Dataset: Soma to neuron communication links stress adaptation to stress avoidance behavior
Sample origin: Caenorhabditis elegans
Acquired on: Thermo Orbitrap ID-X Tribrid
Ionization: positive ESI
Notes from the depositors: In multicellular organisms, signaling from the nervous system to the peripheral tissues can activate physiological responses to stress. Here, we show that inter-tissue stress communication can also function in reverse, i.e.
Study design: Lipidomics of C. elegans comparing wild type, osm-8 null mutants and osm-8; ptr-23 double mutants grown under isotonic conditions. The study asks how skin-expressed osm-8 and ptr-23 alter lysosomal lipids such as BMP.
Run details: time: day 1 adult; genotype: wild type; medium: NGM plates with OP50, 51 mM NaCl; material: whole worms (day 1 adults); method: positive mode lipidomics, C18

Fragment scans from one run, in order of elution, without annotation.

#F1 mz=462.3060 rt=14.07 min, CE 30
(56.962 100)
(57.998 90)
(240.130 88)
(321.277 94)
(326.896 89)

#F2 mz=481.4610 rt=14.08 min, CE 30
(89.059 70)
(133.086 100)
(234.999 76)
(307.163 71)
(419.756 77)

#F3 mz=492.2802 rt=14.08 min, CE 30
(102.128 100)
(478.760 78)

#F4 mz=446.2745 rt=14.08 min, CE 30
(52.929 74)
(53.421 83)
(75.486 84)
(101.175 100)
(294.731 83)

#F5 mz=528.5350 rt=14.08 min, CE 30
(66.192 86)
(70.330 78)
(77.773 79)
(111.120 84)
(123.037 99)
(134.414 93)
(185.875 100)

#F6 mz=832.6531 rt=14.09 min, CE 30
(184.073 100)
(774.597 7)

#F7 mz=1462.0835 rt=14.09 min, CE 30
(184.073 15)
(577.518 82)
(578.521 10)
(603.536 100)
(604.535 10)

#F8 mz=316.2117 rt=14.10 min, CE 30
(61.980 90)
(158.942 88)
(287.295 98)
(296.759 100)
(316.208 97)

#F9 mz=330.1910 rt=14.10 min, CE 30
(56.044 83)
(72.782 95)
(78.933 83)
(138.727 100)

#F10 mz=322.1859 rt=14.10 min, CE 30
(57.995 100)
(59.857 85)

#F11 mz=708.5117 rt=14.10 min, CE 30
(439.204 15)
(495.266 92)
(496.267 10)
(551.328 100)
(552.330 13)
(607.390 84)
(608.393 12)
(663.455 38)

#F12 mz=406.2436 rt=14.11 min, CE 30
(50.200 77)
(67.201 95)
(70.423 79)
(75.406 84)
(82.097 94)
(82.455 85)
(89.490 74)
(112.806 100)
(125.573 80)
(334.445 92)
(353.538 88)

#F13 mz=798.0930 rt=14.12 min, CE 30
(86.096 11)
(95.086 4)
(146.982 32)
(170.058 5)
(184.073 100)
(592.543 7)
(614.521 16)
(625.522 5)
(629.549 25)
(738.511 9)

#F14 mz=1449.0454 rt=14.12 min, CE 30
(184.052 5)
(184.073 100)
(786.604 6)

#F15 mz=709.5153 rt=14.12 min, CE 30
(439.202 12)
(440.208 7)
(495.266 58)
(496.269 80)
(497.272 4)
(551.329 40)
(552.332 100)
(553.334 6)
(607.391 19)
(608.394 91)
(663.458 5)
(664.457 44)

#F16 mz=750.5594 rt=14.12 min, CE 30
(88.112 100)

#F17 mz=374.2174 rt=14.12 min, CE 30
(68.950 96)
(123.080 93)
(124.253 83)
(189.471 100)

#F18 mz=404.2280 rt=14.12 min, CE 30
(53.293 99)
(63.152 83)
(82.566 98)
(88.112 89)
(125.189 91)
(134.544 100)
(357.203 89)

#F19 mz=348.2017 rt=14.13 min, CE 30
(50.021 80)
(51.167 86)
(54.809 80)
(55.168 87)
(55.345 86)
(57.798 93)
(104.345 90)
(106.557 87)
(120.797 100)
(215.362 80)

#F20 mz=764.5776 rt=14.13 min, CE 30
(102.128 100)

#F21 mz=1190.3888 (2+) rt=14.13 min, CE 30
(181.986 27)
(184.074 100)
(214.223 33)
(312.742 31)
(316.590 31)
(440.607 32)
(569.822 27)
(808.582 46)
(848.836 29)
(1094.794 34)
(2341.358 35)

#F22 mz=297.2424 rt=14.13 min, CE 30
(81.899 90)
(228.065 86)
(261.190 100)
(280.349 90)

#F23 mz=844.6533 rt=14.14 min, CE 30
(184.073 100)
(786.600 9)

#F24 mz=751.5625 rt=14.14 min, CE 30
(88.112 100)
(89.115 11)

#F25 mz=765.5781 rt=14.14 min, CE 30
(102.128 100)
(103.131 13)

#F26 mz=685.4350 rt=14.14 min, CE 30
(76.160 6)
(685.435 100)

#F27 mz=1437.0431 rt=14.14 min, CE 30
(184.073 100)
(185.079 9)
(272.744 6)
(1057.524 8)
(1194.634 7)

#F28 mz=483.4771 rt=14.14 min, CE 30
(55.999 81)
(79.106 76)
(85.101 96)
(88.011 91)
(89.059 100)
(95.881 97)
(221.822 83)

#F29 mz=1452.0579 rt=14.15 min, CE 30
(184.073 100)
(185.078 13)
(335.257 19)
(835.357 10)
(1164.809 9)
(1296.097 11)

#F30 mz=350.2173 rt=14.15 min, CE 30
(61.688 90)
(63.531 87)
(78.589 93)
(209.749 99)
(215.785 88)
(218.472 100)
(240.259 82)

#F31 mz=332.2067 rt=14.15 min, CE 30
(125.474 95)
(165.373 99)
(291.688 100)

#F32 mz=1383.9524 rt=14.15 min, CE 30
(143.811 87)
(192.171 92)
(295.697 86)
(297.277 82)
(358.737 92)
(370.411 83)
(398.968 80)
(605.752 84)
(680.528 85)
(698.617 83)
(740.659 100)
(747.284 94)
(776.818 87)
(828.721 95)
(859.556 92)
(861.043 85)
(1080.821 80)
(1241.237 98)

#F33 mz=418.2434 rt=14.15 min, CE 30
(51.664 85)
(117.597 100)
(342.936 82)
(415.404 94)

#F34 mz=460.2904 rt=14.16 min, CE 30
(51.972 36)
(77.917 38)
(78.966 44)
(159.065 100)
(383.314 87)

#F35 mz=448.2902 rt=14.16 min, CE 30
(52.527 80)
(62.863 87)
(80.087 91)
(88.112 96)
(202.744 86)
(282.420 100)

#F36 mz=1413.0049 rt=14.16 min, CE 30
(261.300 81)
(344.086 75)
(403.207 81)
(421.235 75)
(443.332 70)
(496.442 71)
(501.607 75)
(578.945 73)
(735.664 71)
(767.273 73)
(846.122 72)
(874.368 75)
(1035.554 100)
(1122.938 72)
(1137.249 69)
(1195.338 79)
(1217.614 70)
(1282.449 71)

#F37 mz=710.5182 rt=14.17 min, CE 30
(97.937 5)
(439.202 8)
(440.207 12)
(441.211 12)
(442.212 7)
(495.268 10)
(496.271 52)
(497.271 87)
(498.277 56)
(551.340 6)
(552.333 23)
(553.334 100)
(554.340 83)
(608.395 11)
(609.399 68)
(610.401 90)
(665.464 14)
(666.461 43)

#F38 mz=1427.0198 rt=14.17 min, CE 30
(188.567 98)
(221.710 86)
(229.745 92)
(270.758 97)
(631.425 100)

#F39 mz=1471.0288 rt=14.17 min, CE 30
(184.074 23)
(335.258 42)
(392.295 16)
(603.535 100)
(604.538 44)
(625.516 21)
(749.516 25)
(801.481 14)
(808.580 40)
(961.441 17)
(1426.745 15)

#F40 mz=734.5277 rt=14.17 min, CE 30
(140.023 20)
(184.074 100)
(297.736 20)
(366.786 19)
(474.424 19)
(605.553 33)
(727.593 21)

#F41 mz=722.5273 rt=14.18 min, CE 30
(181.063 4)
(439.204 10)
(495.267 99)
(495.358 6)
(496.269 9)
(551.328 100)
(552.332 9)
(607.392 85)
(608.398 10)
(663.454 47)

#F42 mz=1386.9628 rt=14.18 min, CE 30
(607.395 77)
(664.446 100)

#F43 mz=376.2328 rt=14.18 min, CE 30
(69.491 100)
(112.383 78)
(140.105 82)
(149.783 87)
(261.018 97)
(271.273 84)

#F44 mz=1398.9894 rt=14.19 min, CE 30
(315.767 82)
(591.690 100)
(835.079 83)
(923.203 88)

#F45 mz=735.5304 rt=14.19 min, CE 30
(159.205 66)
(184.075 100)
(372.878 69)
(551.328 94)
(606.559 81)
(633.574 77)
(664.209 71)

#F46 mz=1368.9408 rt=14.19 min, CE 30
(236.248 4)
(439.202 6)
(495.265 70)
(496.276 5)
(551.328 77)
(552.339 5)
(565.518 54)
(566.524 6)
(607.391 100)
(607.513 7)
(608.393 8)
(663.454 87)
(663.587 7)
(664.458 9)

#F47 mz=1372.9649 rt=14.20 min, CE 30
(187.055 20)
(495.268 33)
(496.274 48)
(497.275 52)
(551.328 46)
(552.329 84)
(553.337 59)
(554.339 37)
(607.391 39)
(608.392 94)
(609.397 100)
(610.403 70)
(664.457 89)
(665.457 92)
(666.459 47)

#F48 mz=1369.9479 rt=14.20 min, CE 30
(439.203 5)
(495.266 54)
(496.267 5)
(551.329 80)
(552.333 7)
(565.522 6)
(566.524 4)
(607.391 100)
(608.393 8)
(663.454 88)
(664.461 7)

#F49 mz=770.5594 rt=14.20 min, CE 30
(184.073 100)
(341.305 6)
(342.308 11)
(343.309 5)
(628.535 6)
(629.542 27)

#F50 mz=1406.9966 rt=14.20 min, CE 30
(387.011 4)
(603.534 100)
(604.538 13)

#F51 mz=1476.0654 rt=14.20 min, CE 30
(184.072 100)
(274.056 12)
(398.991 15)
(577.517 18)
(628.541 16)
(1310.821 20)

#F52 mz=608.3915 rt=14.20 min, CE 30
(383.141 8)
(384.144 7)
(439.203 22)
(440.206 34)
(495.265 39)
(496.269 100)
(551.328 6)
(552.331 32)
(608.394 5)

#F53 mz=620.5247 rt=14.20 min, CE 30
(152.051 61)
(184.072 100)
(299.258 62)
(320.170 62)
(335.260 75)
(392.267 64)
(412.901 56)
(482.493 60)

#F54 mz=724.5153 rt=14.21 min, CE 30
(494.910 55)
(496.263 87)
(497.269 67)
(552.326 100)
(553.336 66)
(608.398 57)
(609.399 88)
(665.458 81)

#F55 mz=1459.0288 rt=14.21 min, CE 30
(565.515 75)
(611.544 100)
(612.544 68)
(700.438 61)
(885.734 90)

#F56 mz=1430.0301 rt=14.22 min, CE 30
(203.180 5)
(330.281 4)
(341.305 42)
(342.307 4)
(627.534 100)
(628.541 8)

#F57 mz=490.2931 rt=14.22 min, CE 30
(57.960 11)
(58.907 12)
(72.044 100)
(172.168 11)
(372.836 11)

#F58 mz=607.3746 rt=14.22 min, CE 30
(383.140 10)
(439.203 39)
(495.265 100)
(496.269 4)
(551.328 29)

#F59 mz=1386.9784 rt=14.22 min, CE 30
(200.963 63)
(457.736 57)
(490.591 62)
(552.329 85)
(607.395 72)
(664.463 100)

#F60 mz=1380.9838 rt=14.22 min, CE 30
(156.516 7)
(159.452 7)
(577.518 100)
(578.532 9)
(922.605 7)

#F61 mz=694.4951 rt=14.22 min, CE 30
(227.834 9)
(439.205 11)
(495.265 86)
(551.330 100)
(607.393 77)
(663.455 29)

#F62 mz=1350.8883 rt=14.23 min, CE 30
(685.434 38)
(686.439 100)
(687.441 88)
(688.445 28)

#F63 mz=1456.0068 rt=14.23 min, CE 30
(806.151 100)
(1048.403 75)
(1236.499 80)
(1304.021 78)

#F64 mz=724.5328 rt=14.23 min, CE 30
(78.913 34)
(475.734 38)
(495.270 48)
(495.808 39)
(496.270 100)
(497.271 41)
(552.331 71)
(553.337 48)
(608.391 40)
(609.405 60)
(665.465 49)

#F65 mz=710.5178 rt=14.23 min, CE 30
(114.025 32)
(291.987 33)
(424.057 33)
(436.770 33)
(497.268 35)
(498.277 81)
(499.280 50)
(554.337 100)
(555.337 66)
(610.400 96)
(611.404 87)
(667.465 55)

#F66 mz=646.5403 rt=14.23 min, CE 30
(80.230 93)
(177.038 93)
(203.651 91)
(276.110 100)
(366.497 83)

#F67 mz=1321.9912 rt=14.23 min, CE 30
(961.066 100)
(978.998 95)

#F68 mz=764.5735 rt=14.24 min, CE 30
(102.128 100)

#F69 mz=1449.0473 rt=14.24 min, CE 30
(171.344 11)
(184.073 100)
(436.861 8)
(920.412 10)

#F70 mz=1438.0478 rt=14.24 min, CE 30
(174.088 5)
(184.073 100)
(185.077 7)
(303.671 5)

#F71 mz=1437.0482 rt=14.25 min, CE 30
(164.008 13)
(184.073 100)
(268.986 10)
(318.681 12)
(350.784 11)
(478.043 10)
(696.317 10)
(774.545 14)

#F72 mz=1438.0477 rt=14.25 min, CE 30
(184.073 100)
(274.784 5)
(366.246 5)
(478.534 5)
(731.489 7)
(917.779 6)
(945.900 6)

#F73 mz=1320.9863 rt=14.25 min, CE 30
(202.973 43)
(318.390 41)
(339.021 41)
(355.378 41)
(495.261 74)
(551.328 96)
(607.388 100)
(663.451 79)

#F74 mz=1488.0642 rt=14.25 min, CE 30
(179.118 32)
(184.074 100)
(297.059 37)
(378.248 35)
(430.525 34)
(444.461 40)
(577.518 39)
(578.525 40)
(627.538 42)
(1031.503 38)
(1085.368 40)
(1469.548 37)
